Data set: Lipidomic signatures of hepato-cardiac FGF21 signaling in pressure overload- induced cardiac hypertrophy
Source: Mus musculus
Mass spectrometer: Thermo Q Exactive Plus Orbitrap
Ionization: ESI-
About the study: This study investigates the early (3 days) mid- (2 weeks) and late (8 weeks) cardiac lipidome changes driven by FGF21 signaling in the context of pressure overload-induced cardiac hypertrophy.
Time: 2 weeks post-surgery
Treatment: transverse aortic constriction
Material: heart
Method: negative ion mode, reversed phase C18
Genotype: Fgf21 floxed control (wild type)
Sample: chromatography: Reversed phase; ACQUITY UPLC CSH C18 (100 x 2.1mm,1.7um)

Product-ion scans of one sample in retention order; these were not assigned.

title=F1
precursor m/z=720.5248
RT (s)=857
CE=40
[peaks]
98.9476 (7%)
99.9245 (7%)
115.9194 (100%)
116.9273 (6%)
464.2853 (12%)
672.5067 (5%)
720.5284 (9%)

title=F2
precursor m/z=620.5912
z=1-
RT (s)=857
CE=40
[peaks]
57.0331 (3%)
237.2227 (18%)
263.2381 (11%)
266.2490 (4%)
321.3165 (23%)
337.3486 (4%)
338.3437 (12%)
339.3275 (11%)
364.3599 (78%)
380.3546 (8%)
572.5792 (6%)
588.5734 (4%)
590.5884 (9%)
620.6000 (100%)

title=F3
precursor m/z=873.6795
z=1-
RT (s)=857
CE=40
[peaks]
61.9868 (100%)
78.9574 (8%)

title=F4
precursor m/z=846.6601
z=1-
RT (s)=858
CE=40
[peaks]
78.9575 (100%)
168.0421 (13%)
227.7569 (7%)
277.2748 (7%)
343.4056 (7%)
472.3765 (8%)
590.3864 (7%)
714.5477 (7%)
767.3726 (8%)
786.6610 (63%)
846.6505 (17%)

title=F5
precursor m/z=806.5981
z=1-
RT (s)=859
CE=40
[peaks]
115.9193 (100%)
158.9745 (23%)

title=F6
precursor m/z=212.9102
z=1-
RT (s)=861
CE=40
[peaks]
68.9940 (4%)
112.9847 (6%)
116.9943 (4%)
118.9229 (100%)
164.9960 (5%)
192.9898 (12%)
212.9106 (24%)

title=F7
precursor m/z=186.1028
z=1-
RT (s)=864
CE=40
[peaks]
52.0177 (2%)
61.9866 (8%)
70.0614 (3%)
92.9942 (4%)
97.9289 (2%)
99.9242 (8%)
100.9448 (3%)
101.0906 (2%)
115.9194 (39%)
116.9943 (6%)
125.0959 (3%)
140.9864 (2%)
142.8966 (3%)
145.0760 (5%)
158.8920 (7%)
166.9920 (5%)
170.0714 (17%)
186.1028 (100%)

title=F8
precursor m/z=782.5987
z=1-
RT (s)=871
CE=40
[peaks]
115.9194 (100%)
122.0470 (10%)
158.9747 (26%)
234.0900 (10%)

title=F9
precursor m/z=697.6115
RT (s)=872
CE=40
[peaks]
61.9868 (100%)

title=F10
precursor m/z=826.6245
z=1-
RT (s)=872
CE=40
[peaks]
115.9193 (100%)
158.9744 (26%)
279.2325 (6%)

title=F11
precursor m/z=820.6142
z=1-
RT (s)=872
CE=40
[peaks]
85.0436 (5%)
115.9193 (100%)
158.9747 (31%)
442.7040 (5%)
504.8285 (5%)

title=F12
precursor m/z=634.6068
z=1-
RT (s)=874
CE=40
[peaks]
57.0330 (3%)
237.2228 (16%)
263.2383 (8%)
266.2482 (3%)
335.3327 (18%)
351.3649 (3%)
352.3593 (10%)
353.3437 (8%)
378.3755 (60%)
394.3701 (6%)
586.5939 (5%)
602.5931 (2%)
604.6070 (6%)
634.6159 (100%)

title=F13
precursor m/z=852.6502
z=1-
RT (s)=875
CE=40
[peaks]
68.0167 (9%)
78.9576 (29%)
121.1456 (9%)
140.0098 (13%)
145.1114 (9%)
226.7412 (10%)
305.2489 (100%)
349.9908 (10%)
352.0316 (10%)
367.3578 (62%)
481.7108 (11%)
494.4760 (11%)
852.6494 (44%)

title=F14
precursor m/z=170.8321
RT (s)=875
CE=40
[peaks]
61.9868 (7%)
76.9557 (1%)
82.9923 (2%)
92.9942 (9%)
104.9944 (11%)
109.0640 (2%)
120.9894 (4%)
127.0747 (2%)
130.9937 (4%)
139.1358 (2%)
142.9918 (8%)
144.0191 (2%)
170.8324 (100%)

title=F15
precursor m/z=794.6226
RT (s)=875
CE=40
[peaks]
115.9194 (100%)
158.9745 (25%)
191.0706 (6%)
204.0427 (7%)
219.0662 (33%)
287.1282 (4%)
779.6005 (27%)
794.6239 (39%)

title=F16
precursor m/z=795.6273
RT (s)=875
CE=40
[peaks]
111.0074 (6%)
115.9194 (100%)
116.9194 (23%)
137.0233 (5%)
139.0026 (29%)
155.0338 (10%)
158.9744 (23%)
166.0257 (5%)
166.9973 (16%)
173.0605 (5%)
175.0394 (5%)
191.0345 (6%)
191.0700 (7%)
201.0541 (7%)
204.0421 (11%)
205.0496 (10%)
219.0661 (41%)
220.0717 (21%)
287.1285 (5%)
780.6028 (41%)

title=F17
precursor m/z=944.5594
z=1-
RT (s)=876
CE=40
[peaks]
83.0652 (43%)
90.9218 (43%)
94.9806 (37%)
109.8871 (49%)
115.9199 (52%)
818.2998 (57%)
854.5557 (83%)
886.5440 (100%)
898.5710 (53%)

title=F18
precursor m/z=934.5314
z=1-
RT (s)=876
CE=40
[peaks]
71.9340 (44%)
90.9173 (38%)
109.8963 (100%)
125.8911 (56%)
127.9067 (58%)
259.9289 (91%)
313.9746 (51%)
703.0818 (42%)
890.5350 (98%)
922.1511 (47%)

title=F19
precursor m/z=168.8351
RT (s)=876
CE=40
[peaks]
86.8627 (2%)
92.9944 (4%)
99.9240 (3%)
104.9941 (2%)
106.0883 (2%)
115.0157 (2%)
115.9191 (5%)
125.0956 (6%)
128.9943 (7%)
148.9844 (3%)
168.8353 (100%)

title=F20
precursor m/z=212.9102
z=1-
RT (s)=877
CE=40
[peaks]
68.9942 (5%)
112.9842 (5%)
118.9229 (100%)
212.9106 (22%)

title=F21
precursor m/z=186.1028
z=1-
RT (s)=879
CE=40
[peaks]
61.9868 (5%)
92.9942 (2%)
99.9246 (11%)
100.9244 (4%)
100.9448 (6%)
115.9193 (54%)
116.9190 (3%)
116.9945 (5%)
127.8878 (4%)
142.8967 (5%)
145.0760 (6%)
158.8918 (3%)
166.9902 (3%)
170.0713 (17%)
186.1028 (100%)

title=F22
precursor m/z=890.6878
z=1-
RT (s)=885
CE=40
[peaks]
78.9575 (16%)
227.2015 (6%)
250.9295 (7%)
255.2330 (100%)
367.3601 (32%)
396.4668 (6%)
422.8974 (7%)
452.8760 (6%)
602.6483 (7%)
718.8203 (7%)
732.2851 (7%)
830.6670 (54%)

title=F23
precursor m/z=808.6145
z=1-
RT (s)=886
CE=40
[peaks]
115.9194 (100%)
158.9744 (19%)

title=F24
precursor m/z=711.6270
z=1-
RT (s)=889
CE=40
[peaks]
61.9868 (100%)

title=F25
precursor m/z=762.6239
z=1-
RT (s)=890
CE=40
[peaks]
68.9942 (100%)
112.9842 (89%)

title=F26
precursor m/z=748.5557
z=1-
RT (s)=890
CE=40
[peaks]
98.9476 (16%)
99.9243 (6%)
115.9194 (100%)
116.9272 (6%)
492.3161 (10%)
700.5370 (6%)
748.5587 (8%)

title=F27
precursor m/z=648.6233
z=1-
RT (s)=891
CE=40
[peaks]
57.0329 (2%)
237.2226 (16%)
263.2386 (8%)
266.2499 (4%)
349.3487 (18%)
365.3798 (3%)
366.3754 (9%)
367.3595 (8%)
392.3917 (60%)
408.3860 (5%)
600.6071 (4%)
616.6060 (4%)
618.6210 (7%)
648.6322 (100%)

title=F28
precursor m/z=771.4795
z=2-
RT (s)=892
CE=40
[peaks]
152.9946 (31%)
196.8941 (6%)
279.2326 (100%)
280.2364 (7%)
283.2427 (12%)
327.2330 (29%)
415.2252 (22%)
463.2293 (11%)
1215.7296 (9%)

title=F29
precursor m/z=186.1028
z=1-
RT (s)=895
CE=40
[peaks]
70.0611 (3%)
115.9194 (8%)
116.9946 (7%)
117.9979 (3%)
142.8967 (5%)
145.0763 (5%)
158.8924 (5%)
166.9918 (5%)
170.0720 (16%)
186.1029 (100%)

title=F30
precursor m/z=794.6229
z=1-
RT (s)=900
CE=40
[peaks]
106.8844 (8%)
123.1201 (7%)
191.0713 (10%)
204.0418 (16%)
218.0586 (17%)
219.0658 (69%)
233.0825 (10%)
249.1078 (7%)
345.9828 (8%)
374.9138 (7%)
779.5930 (49%)
794.6234 (100%)

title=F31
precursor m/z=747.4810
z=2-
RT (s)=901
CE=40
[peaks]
152.9947 (21%)
279.2327 (100%)
280.2361 (17%)
327.2332 (12%)
415.2266 (19%)
416.2309 (4%)

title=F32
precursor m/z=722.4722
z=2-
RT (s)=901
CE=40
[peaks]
152.9948 (14%)
277.2170 (23%)
279.2329 (100%)
280.2356 (8%)
413.2105 (7%)
415.2251 (17%)
1165.7152 (5%)

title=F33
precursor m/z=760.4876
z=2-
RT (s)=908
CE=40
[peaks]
152.9945 (29%)
279.2326 (100%)
280.2357 (7%)
283.2444 (6%)
305.2488 (37%)
306.2520 (5%)
327.2328 (14%)
415.2265 (21%)
441.2401 (7%)
628.5249 (5%)
1193.7365 (5%)
1241.7344 (5%)

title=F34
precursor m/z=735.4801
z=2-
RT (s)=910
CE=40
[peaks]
152.9945 (20%)
279.2326 (100%)
280.2365 (8%)
303.2325 (21%)
415.2270 (22%)

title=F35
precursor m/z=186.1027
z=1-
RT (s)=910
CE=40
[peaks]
79.1677 (4%)
158.8931 (5%)
170.0716 (17%)
186.1027 (100%)

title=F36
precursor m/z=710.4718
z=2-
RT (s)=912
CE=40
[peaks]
152.9949 (16%)
253.2175 (34%)
279.2326 (100%)
280.2364 (8%)
389.2112 (6%)
415.2265 (20%)

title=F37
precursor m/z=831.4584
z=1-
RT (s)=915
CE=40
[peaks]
78.9575 (100%)
96.9679 (5%)
124.0991 (4%)
152.9946 (46%)
158.9252 (5%)
240.0930 (4%)
279.2328 (100%)
415.2271 (26%)
448.9630 (4%)
637.2995 (5%)
695.4694 (15%)
831.4592 (70%)

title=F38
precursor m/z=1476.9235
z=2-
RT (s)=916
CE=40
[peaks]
233.8532 (10%)
279.2330 (100%)
280.2361 (36%)
288.8814 (9%)
289.8803 (8%)
307.8904 (16%)
345.9071 (12%)
363.9190 (16%)
415.2267 (11%)
626.1472 (11%)
695.4656 (18%)
696.4706 (11%)
718.2000 (8%)
979.4225 (10%)
980.4257 (23%)
981.4293 (9%)
1241.6610 (7%)
1242.6661 (12%)
1243.6635 (7%)
1447.9639 (30%)
1448.9724 (22%)
1449.9839 (7%)

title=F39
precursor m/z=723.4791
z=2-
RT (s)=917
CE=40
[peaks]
152.9948 (13%)
279.2326 (100%)
280.2361 (8%)
415.2265 (17%)
1167.7258 (5%)

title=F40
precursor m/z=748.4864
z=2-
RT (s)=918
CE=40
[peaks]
152.9948 (24%)
279.2327 (100%)
280.2357 (11%)
281.2482 (40%)
327.2345 (12%)
329.2484 (6%)
415.2266 (25%)
417.2426 (5%)

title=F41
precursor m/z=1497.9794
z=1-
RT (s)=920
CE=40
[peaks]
152.9947 (46%)
279.2323 (85%)
281.2484 (22%)
415.2267 (31%)
417.2424 (5%)
433.2363 (9%)
463.2258 (4%)
695.4675 (9%)
697.4832 (34%)
743.4682 (33%)
745.4830 (8%)
833.4761 (4%)
879.4607 (4%)
1497.9824 (100%)

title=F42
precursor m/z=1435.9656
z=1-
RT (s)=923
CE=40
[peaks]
152.9947 (49%)
267.2328 (30%)
279.2325 (98%)
403.2271 (6%)
415.2264 (23%)
433.2355 (6%)
683.4676 (35%)
695.4669 (34%)
831.4585 (5%)
1435.9659 (100%)

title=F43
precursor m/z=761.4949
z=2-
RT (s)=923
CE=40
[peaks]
152.9946 (24%)
279.2327 (100%)
280.2371 (9%)
281.2463 (6%)
283.2425 (6%)
305.2459 (6%)
307.2638 (52%)
327.2336 (18%)
415.2267 (23%)
443.2563 (7%)
463.2265 (4%)
510.6658 (4%)
606.3760 (4%)
976.2106 (4%)
1157.4135 (4%)
1195.7771 (5%)

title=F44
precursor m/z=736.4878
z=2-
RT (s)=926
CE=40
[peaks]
152.9944 (18%)
279.2326 (100%)
280.2368 (14%)
281.2492 (14%)
303.2336 (7%)
305.2481 (23%)
415.2263 (17%)
943.1279 (4%)

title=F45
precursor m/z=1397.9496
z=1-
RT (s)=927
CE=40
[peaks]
96.9683 (5%)
152.9947 (42%)
227.2015 (36%)
253.2179 (3%)
279.2326 (55%)
281.2480 (16%)
363.1964 (8%)
381.2065 (3%)
415.2262 (15%)
417.2425 (3%)
433.2365 (3%)
643.4357 (22%)
645.4525 (7%)
669.4556 (2%)
671.4667 (2%)
695.4659 (7%)
697.4836 (23%)
753.5160 (2%)
779.4323 (2%)
833.4805 (3%)
1397.9495 (100%)

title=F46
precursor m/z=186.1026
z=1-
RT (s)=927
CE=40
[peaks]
51.0421 (3%)
116.9950 (4%)
124.9113 (3%)
125.0959 (6%)
142.8971 (6%)
145.0755 (4%)
158.8921 (4%)
166.9916 (5%)
170.0712 (15%)
186.1028 (100%)

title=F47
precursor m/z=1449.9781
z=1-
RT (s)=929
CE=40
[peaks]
152.9946 (43%)
279.2323 (95%)
281.2482 (18%)
415.2265 (26%)
433.2363 (7%)
695.4674 (35%)
697.4827 (33%)
1449.9814 (100%)

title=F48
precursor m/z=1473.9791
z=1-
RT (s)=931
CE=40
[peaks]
152.9947 (42%)
279.2325 (70%)
280.2364 (4%)
281.2486 (15%)
303.2332 (4%)
305.2483 (4%)
415.2263 (19%)
433.2357 (5%)
695.4668 (14%)
697.4833 (16%)
719.4679 (16%)
721.4821 (15%)
1473.9797 (100%)

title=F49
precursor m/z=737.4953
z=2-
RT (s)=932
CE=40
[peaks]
152.9946 (21%)
279.2326 (100%)
280.2362 (20%)
307.2639 (39%)
308.2681 (8%)
415.2253 (18%)
416.2309 (6%)
443.2574 (4%)

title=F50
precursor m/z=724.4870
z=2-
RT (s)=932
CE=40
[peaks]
152.9947 (16%)
279.2326 (100%)
280.2360 (9%)
281.2484 (41%)
415.2265 (21%)
1169.7395 (4%)

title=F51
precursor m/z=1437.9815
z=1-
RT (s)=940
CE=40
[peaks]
152.9946 (40%)
253.2187 (4%)
267.2327 (25%)
269.2491 (4%)
279.2327 (57%)
281.2480 (17%)
403.2271 (7%)
415.2267 (19%)
417.2393 (3%)
433.2366 (5%)
683.4681 (20%)
685.4826 (16%)
695.4683 (14%)
697.4829 (22%)
739.5048 (2%)
741.5217 (3%)
1437.9828 (100%)

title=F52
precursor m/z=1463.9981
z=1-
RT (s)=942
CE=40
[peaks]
152.9946 (58%)
279.2326 (100%)
280.2359 (26%)
295.2637 (19%)
296.2681 (6%)
415.2263 (23%)
416.2310 (11%)
433.2383 (6%)
695.4686 (22%)
696.4716 (20%)
711.4993 (23%)
712.5032 (19%)

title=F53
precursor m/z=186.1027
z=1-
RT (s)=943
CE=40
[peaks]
70.0584 (4%)
96.1250 (3%)
99.9985 (3%)
116.8831 (3%)
116.9941 (4%)
142.8960 (4%)
158.8921 (3%)
170.0710 (16%)
186.1028 (100%)

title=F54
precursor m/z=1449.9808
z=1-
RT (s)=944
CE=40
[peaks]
152.9947 (39%)
279.2325 (84%)
280.2360 (4%)
281.2483 (18%)
415.2265 (23%)
417.2420 (4%)
433.2368 (6%)
695.4675 (33%)
696.4711 (4%)
697.4825 (33%)
751.4947 (3%)
1449.9810 (100%)

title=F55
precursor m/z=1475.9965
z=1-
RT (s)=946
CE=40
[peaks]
152.9947 (41%)
279.2325 (71%)
281.2484 (13%)
305.2485 (4%)
307.2639 (8%)
415.2268 (20%)
417.2401 (3%)
433.2362 (6%)
695.4676 (20%)
697.4831 (10%)
721.4825 (9%)
723.4982 (20%)
1475.9954 (100%)

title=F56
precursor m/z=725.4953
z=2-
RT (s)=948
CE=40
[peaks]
152.9947 (21%)
279.2325 (81%)
280.2369 (7%)
281.2483 (100%)
282.2516 (9%)
415.2267 (20%)
417.2421 (11%)
1169.7433 (6%)

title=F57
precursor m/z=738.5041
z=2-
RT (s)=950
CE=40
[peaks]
152.9948 (26%)
279.2326 (100%)
280.2361 (17%)
281.2480 (51%)
282.2517 (9%)
307.2641 (45%)
308.2678 (9%)
309.2795 (10%)
415.2274 (22%)
417.2412 (4%)

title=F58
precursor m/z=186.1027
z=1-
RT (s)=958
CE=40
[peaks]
70.0598 (3%)
115.9191 (7%)
116.8435 (3%)
125.0961 (5%)
127.8881 (4%)
137.1417 (3%)
142.8972 (5%)
145.0760 (5%)
158.8921 (5%)
170.0710 (17%)
181.0894 (3%)
184.0429 (6%)
186.1026 (100%)

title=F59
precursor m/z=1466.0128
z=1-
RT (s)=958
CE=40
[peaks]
152.9947 (41%)
279.2328 (73%)
281.2485 (21%)
295.2629 (15%)
415.2262 (19%)
417.2420 (4%)
431.2569 (3%)
433.2366 (4%)
697.4815 (27%)
711.4993 (28%)
713.5160 (3%)
767.5270 (3%)
847.4963 (3%)
1466.0131 (100%)

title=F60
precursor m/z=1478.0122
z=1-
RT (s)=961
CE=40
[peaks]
152.9947 (42%)
279.2325 (71%)
280.2364 (4%)
281.2482 (15%)
307.2643 (12%)
309.2794 (7%)
415.2263 (18%)
417.2420 (3%)
433.2365 (5%)
695.4683 (12%)
697.4826 (17%)
723.4989 (19%)
725.5144 (12%)
1478.0127 (100%)

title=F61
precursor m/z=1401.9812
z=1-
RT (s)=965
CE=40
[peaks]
96.9680 (4%)
152.9947 (43%)
255.2332 (87%)
279.2321 (16%)
281.2482 (18%)
391.2275 (17%)
409.2381 (4%)
671.4677 (31%)
673.4825 (28%)
1401.9817 (100%)

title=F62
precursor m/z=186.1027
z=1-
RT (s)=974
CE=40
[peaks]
61.9867 (7%)
70.0600 (5%)
99.9244 (9%)
115.9194 (50%)
116.9274 (4%)
116.9945 (5%)
125.0957 (5%)
142.8970 (5%)
145.0763 (6%)
170.0712 (19%)
184.0427 (5%)
186.1027 (100%)

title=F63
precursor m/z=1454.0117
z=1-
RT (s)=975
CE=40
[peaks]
152.9946 (39%)
255.2330 (11%)
279.2325 (37%)
280.2354 (5%)
281.2483 (44%)
282.2526 (3%)
283.2641 (5%)
307.2650 (3%)
391.2266 (3%)
415.2263 (9%)
416.2292 (3%)
417.2426 (8%)
433.2375 (3%)
435.2501 (3%)
697.4825 (23%)
698.4849 (5%)
699.4973 (23%)
723.5021 (3%)
755.5222 (2%)
833.4796 (3%)
835.4896 (2%)
1454.0114 (100%)
